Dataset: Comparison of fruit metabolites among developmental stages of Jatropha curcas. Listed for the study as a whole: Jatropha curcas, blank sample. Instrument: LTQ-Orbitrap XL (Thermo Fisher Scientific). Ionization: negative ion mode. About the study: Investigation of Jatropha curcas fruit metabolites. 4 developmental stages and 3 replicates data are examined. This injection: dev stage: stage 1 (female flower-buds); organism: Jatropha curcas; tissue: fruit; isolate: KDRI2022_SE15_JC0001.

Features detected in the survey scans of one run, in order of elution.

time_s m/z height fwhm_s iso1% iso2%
301 1064.822 1.4e5 5 - -
301 884.186 1.4e5 8 - -
301 997.832 1.4e5 11 93 -
302 672.889 5.9e5 21 - -
302 390.934 5.2e5 24 - -
302 617.897 4.8e5 22 - -
302 560.907 2.6e5 19 - -
302 1016.830 2.5e5 12 63 -
302 959.339 2.4e5 17 76 -
302 921.180 1.7e5 8 79 -
302 997.499 1.6e5 14 47 -
302 789.368 1.6e5 21 - -
302 845.525 1.4e5 12 - -
302 772.373 1.4e5 16 - -
302 660.389 1.4e5 16 50 -
302 600.902 1.4e5 19 - -
302 402.916 1.4e5 19 - -
302 1035.159 1.4e5 19 - -
305 303.912 1.7e5 11 - -
309 164.935 1.0e6 9 - -
309 450.813 7.4e5 5 - -
309 302.882 5.5e5 7 - -
309 452.810 3.4e5 5 - -
309 284.871 3.0e5 7 - -
309 514.044 1.7e5 7 - -
310 382.839 6.8e5 7 - -
310 554.736 5.1e5 5 - -
310 325.848 4.8e5 5 - -
310 502.775 4.6e5 7 - -
310 566.005 2.9e5 7 - -
310 136.940 2.0e5 10 - -
310 384.904 1.4e5 7 - -
312 577.825 5.7e5 5 24 48
312 532.767 4.7e5 5 24 45
312 216.897 3.4e5 9 - -
312 222.956 2.1e5 18 - -
312 326.847 2.0e5 7 - -
312 479.858 1.5e5 7 - -
314 316.929 1.1e6 10 8 74
314 558.936 4.8e5 7 - -
314 338.988 4.7e5 16 - -
314 600.913 4.1e5 9 - -
314 555.856 3.2e5 7 - -
314 675.792 1.6e5 7 - -
316 196.923 9.5e5 10 - -
316 438.999 8.8e5 7 - -
316 536.966 4.6e5 7 - -
316 582.024 3.4e5 7 - -
316 711.355 2.7e5 10 36 -
316 436.955 2.7e5 10 - -
316 578.944 2.6e5 7 - -
316 437.915 2.2e5 7 - -
316 679.992 2.0e5 7 - -
316 294.890 1.7e5 7 - -
316 195.927 1.7e5 7 - -
316 196.931 1.6e5 7 - -
316 424.984 1.4e5 7 - -
317 695.073 5.2e5 7 - -
317 1197.647 5.0e5 12 75 26
317 927.286 4.5e5 10 41 -
317 266.964 2.5e5 16 - -
319 216.909 1.2e6 7 - -
319 597.106 1.0e6 9 21 -
319 428.817 7.9e5 5 - -
319 160.956 6.8e5 19 6 55
319 314.876 5.2e5 5 - -
319 264.967 3.5e5 18 - -
319 440.928 2.7e5 14 - -
319 438.930 2.4e5 10 - -
321 300.870 9.1e5 5 - -
321 406.762 8.2e5 5 - -
321 390.788 5.9e5 5 - -
321 234.879 3.4e5 7 - -
323 354.800 1.1e6 7 - -
323 248.908 6.1e5 9 - -
323 338.826 5.6e5 7 - -
323 182.919 3.5e5 7 - -
323 182.917 2.4e5 7 - -
323 318.843 2.3e5 7 - -
323 484.025 2.1e5 7 - -
324 370.825 7.6e5 7 - -
324 286.864 7.3e5 7 - -
324 454.787 6.3e5 7 - -
324 304.837 5.4e5 7 - -
324 476.717 5.4e5 7 - -
324 388.798 4.1e5 9 - -
324 538.748 3.9e5 7 - -
324 266.881 3.7e5 7 - -
324 712.627 2.5e5 7 - -
324 348.844 2.3e5 9 - -
324 646.637 1.7e5 7 - -
324 218.877 1.4e5 9 - -
326 470.760 1.1e6 9 - -
326 554.722 8.9e5 7 - -
326 638.683 7.1e5 7 - -
326 722.644 4.2e5 7 - -
326 472.759 3.9e5 7 - -
326 806.605 3.9e5 7 - -
326 622.709 3.8e5 7 - -
326 706.670 3.4e5 7 - -
326 640.681 3.2e5 7 - -
326 556.720 3.0e5 7 - -
326 790.632 2.9e5 7 - -
326 808.603 2.7e5 7 - -
326 724.642 2.5e5 7 - -
326 432.063 2.3e5 16 - -
326 958.556 2.1e5 11 - -
326 874.594 1.8e5 9 - -
326 976.526 1.8e5 5 - -
326 1042.517 1.8e5 9 - -
326 624.707 1.6e5 7 - -
326 516.024 1.5e5 16 - -
326 708.668 1.4e5 5 - -
328 196.947 8.2e5 12 - -
328 534.789 2.9e5 10 - -
328 366.867 2.6e5 10 - -
328 464.900 2.1e5 7 - -
328 516.817 2.0e5 7 - -
328 282.906 1.8e5 10 - -
328 432.856 1.5e5 9 - -
328 888.606 1.4e5 7 - -
328 835.641 1.4e5 7 - -
330 448.830 1.1e6 10 7 29
330 333.059 1.0e6 7 - -
330 800.649 9.1e5 10 19 64
330 532.791 8.4e5 10 - -
330 342.983 8.0e5 9 - -
330 426.944 7.4e5 9 - -
330 616.753 7.3e5 10 - -
330 884.610 6.9e5 9 16 73
330 700.714 6.1e5 10 - -
330 784.675 5.1e5 10 16 66
330 968.571 4.2e5 9 27 78
330 868.636 3.9e5 9 - -
330 618.751 3.0e5 10 - -
330 702.712 3.0e5 9 - -
330 870.634 2.6e5 7 - -
330 632.823 2.6e5 9 - -
330 952.597 2.5e5 9 - -
330 1052.532 2.4e5 7 - -
330 417.020 2.3e5 7 - -
330 716.784 2.2e5 9 - -
330 800.745 2.1e5 7 - -
330 1038.557 2.0e5 9 - -
330 954.595 1.9e5 9 - -
330 758.668 1.9e5 7 - -
330 884.706 1.9e5 7 - -
330 1138.492 1.8e5 7 - -
330 1036.559 1.8e5 7 - -
330 584.942 1.7e5 7 - -
330 548.861 1.7e5 7 - -
330 720.683 1.7e5 7 - -
330 675.706 1.6e5 7 70 -
330 751.680 1.5e5 7 - -
330 708.701 1.5e5 7 - -
330 302.923 1.5e5 14 - -
330 709.700 1.4e5 7 - -
330 384.839 1.4e5 10 - -
330 793.661 1.4e5 7 - -
331 634.724 8.8e5 10 - -
331 302.135 6.5e5 9 - -
331 241.012 5.3e5 7 - -
331 340.091 5.1e5 9 - -
331 510.906 4.6e5 9 - -
331 424.052 4.3e5 9 - -
331 603.002 4.2e5 7 - -
331 128.961 2.9e5 7 - -
331 545.969 2.8e5 10 - -
331 594.867 2.8e5 9 - -
331 686.964 2.5e5 7 - -
331 462.008 2.3e5 9 - -
331 1054.531 2.2e5 7 - -
331 629.930 2.1e5 7 - -
331 713.892 2.0e5 7 - -
331 1136.493 1.9e5 7 - -
331 759.667 1.8e5 7 42 -
331 468.800 1.7e5 12 - -
331 552.761 1.7e5 9 - -
331 508.013 1.5e5 9 - -
331 674.707 1.4e5 7 - -
331 804.645 1.4e5 7 - -
333 974.536 3.3e5 7 - -
333 808.612 3.0e5 7 - -
333 892.574 2.6e5 7 - -
333 1060.497 2.0e5 7 - -
335 600.737 8.8e5 9 - -
335 638.692 7.9e5 7 - -
335 722.654 7.5e5 7 12 57
335 470.770 6.4e5 9 - -
335 554.731 6.2e5 7 - -
335 518.773 5.7e5 9 - -
335 684.698 4.5e5 7 - -
335 806.615 4.1e5 7 - -
335 332.879 3.6e5 7 - -
335 890.576 3.4e5 7 - -
335 248.918 3.4e5 7 - -
335 602.734 3.3e5 7 - -
335 640.690 3.1e5 7 - -
335 500.801 2.8e5 7 - -
335 416.840 2.7e5 7 - -
